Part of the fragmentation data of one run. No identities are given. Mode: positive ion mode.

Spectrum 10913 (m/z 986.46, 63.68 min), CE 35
strong (>30%): 682.5011 701.9960 791.8254 857.5614 935.6213 950.0808
medium (5-30%): 551.8889 742.8137 743.4341 782.6333 942.5620 951.4995

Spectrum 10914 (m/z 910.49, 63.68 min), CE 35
strong (>30%): 462.8723 847.3270

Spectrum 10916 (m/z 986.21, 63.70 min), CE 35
strong (>30%): 615.9072 641.5364 742.5593 845.3850
medium (5-30%): 496.6669 548.8323 562.3984 714.4369 743.2482 789.5061 817.2173 942.5731 959.5273

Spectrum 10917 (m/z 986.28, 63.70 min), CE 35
strong (>30%): 433.5256 611.1432 683.0785 726.3228 849.2120 882.6227 893.7598 899.6248 946.4923 963.1787 967.9268 968.7318 969.5657
medium (5-30%): 475.0387 489.1648 567.3279 679.0642 714.3755 730.3114 742.8530 748.8275 754.7544 795.7457 840.5251 885.0109 898.8801

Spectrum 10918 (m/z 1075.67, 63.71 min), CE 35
strong (>30%): 362.0367

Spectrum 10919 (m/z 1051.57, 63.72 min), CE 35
strong (>30%): 379.9440 744.7404 947.6721 1030.7545 1033.0547
medium (5-30%): 576.4522 1018.6349

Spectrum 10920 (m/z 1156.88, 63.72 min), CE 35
strong (>30%): 1122.4829
medium (5-30%): 492.4370 569.0126 743.3770

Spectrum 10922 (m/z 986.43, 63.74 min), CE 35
strong (>30%): 855.8629 942.2484 942.9287 969.8967
medium (5-30%): 441.4719 610.3460 611.0867 726.9319 837.6260 864.5941 899.1816 906.6212

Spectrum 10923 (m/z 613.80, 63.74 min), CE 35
strong (>30%): 408.4592 596.6864
medium (5-30%): 174.1216 254.8762 317.3860 355.1983 365.1982 411.0930 480.8433 506.8760 510.6108 570.0838 594.6536 595.2932 595.9185

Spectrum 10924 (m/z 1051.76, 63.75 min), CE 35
strong (>30%): 1026.9109 1028.4037
medium (5-30%): 800.6479 855.6591 856.3359

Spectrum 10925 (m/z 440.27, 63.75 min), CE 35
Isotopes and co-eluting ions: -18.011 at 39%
strong (>30%): 147.1539 386.7878 391.2216 421.2034 422.1432 423.1287
medium (5-30%): 162.9541 166.8327 175.0262 194.9422 227.0826 268.9627 289.2725 311.8757 351.1933 355.0311 367.1143 370.6659 395.4272 399.3763 404.0973 405.3459 419.2085
weak (<5%): 198.2170 272.1162 300.9701

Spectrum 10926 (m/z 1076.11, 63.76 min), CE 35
strong (>30%): 725.7693 934.5685 1035.5466 1057.1116 1058.0057
medium (5-30%): 441.1050 633.1282 729.9355 752.5647 827.5597 935.7189 978.6205 1045.7948

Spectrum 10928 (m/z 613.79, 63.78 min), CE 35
strong (>30%): 554.2202 595.6138 596.5687
medium (5-30%): 280.9411 300.8976 337.3328 362.2257 410.3448 461.0203 473.1982 510.2370 514.8627 519.2899 528.3831 552.5259 555.2211 593.3143 598.6819

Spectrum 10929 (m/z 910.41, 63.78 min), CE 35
strong (>30%): 887.6460 893.8118 895.1952
medium (5-30%): 595.0220 812.5523 868.2808 872.7620 875.4357

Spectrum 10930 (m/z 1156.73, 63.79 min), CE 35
strong (>30%): 1111.5636 1133.3041
medium (5-30%): 466.8231 742.7043 875.8109 914.2281 918.1113 1034.5782 1036.5916 1094.5361 1135.1614

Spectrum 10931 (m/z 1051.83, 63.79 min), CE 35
strong (>30%): 327.9837 739.7162 967.8713 1033.1453
medium (5-30%): 547.7965 892.1171 972.7363

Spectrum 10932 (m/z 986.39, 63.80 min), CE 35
strong (>30%): 496.4343 616.5068 742.7012 908.3423 933.6929 946.4854 950.9504 956.7424
medium (5-30%): 304.7473 548.2335 659.1271 743.4329 754.3597 820.1450

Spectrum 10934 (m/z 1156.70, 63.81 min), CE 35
strong (>30%): 1133.9504
medium (5-30%): 528.9226 977.0906 1018.3784 1035.0995

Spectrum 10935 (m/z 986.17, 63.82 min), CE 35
strong (>30%): 870.2483 941.4429
medium (5-30%): 291.9646 719.4138 745.3236 871.9626 950.2856 972.7080
weak (<5%): 817.2152

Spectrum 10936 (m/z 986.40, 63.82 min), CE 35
strong (>30%): 404.2175 855.6021 902.1558 958.1134 966.0450
medium (5-30%): 404.9476 577.2089 628.0265 683.2476 779.7356 794.4033 843.7015 866.0720 886.5565 921.6438 935.3950 943.4143 944.1870 953.8156 957.2224 967.0737
weak (<5%): 625.2538 830.2744 865.2310 884.7742 934.0009 956.5891

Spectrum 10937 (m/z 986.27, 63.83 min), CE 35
strong (>30%): 742.7574 873.8646 917.7365
medium (5-30%): 574.7386 638.2552 724.9222

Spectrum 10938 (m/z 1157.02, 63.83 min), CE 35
strong (>30%): 683.2673 737.5820 970.9767 977.9313 1052.9048

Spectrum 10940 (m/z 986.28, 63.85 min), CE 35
strong (>30%): 857.0366 864.2937 923.1864 948.3772

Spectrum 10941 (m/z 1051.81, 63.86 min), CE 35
strong (>30%): 645.3781 734.3658 841.2256 1026.5640

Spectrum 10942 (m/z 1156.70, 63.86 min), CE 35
strong (>30%): 697.1323 756.2867 946.3772

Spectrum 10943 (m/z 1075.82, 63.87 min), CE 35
strong (>30%): 302.8131 898.7427 936.1235 1016.2666 1021.6475 1049.1675
medium (5-30%): 685.2032 838.9124 918.4773 919.1606

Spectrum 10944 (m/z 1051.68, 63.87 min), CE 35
strong (>30%): 1021.5840
medium (5-30%): 926.0519 975.7703
weak (<5%): 863.0525

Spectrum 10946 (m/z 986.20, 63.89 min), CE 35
strong (>30%): 957.7988 965.4728
medium (5-30%): 634.0970 908.6539 972.1702
weak (<5%): 300.8857 555.6686 577.3533 683.1557 730.3968 733.6508 821.6969 899.2659

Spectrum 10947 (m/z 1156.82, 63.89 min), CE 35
strong (>30%): 1011.5795

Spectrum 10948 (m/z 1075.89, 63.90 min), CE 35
strong (>30%): 362.8402 791.6506 803.3392 863.6296 891.3835 1023.0096 1070.7928
medium (5-30%): 743.1132

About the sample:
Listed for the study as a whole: food metagenome, blank sample
MS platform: LTQ-FT (Thermo Fisher Scientific)
Sample: organism: food metagenome; food: Liquid milk
Study: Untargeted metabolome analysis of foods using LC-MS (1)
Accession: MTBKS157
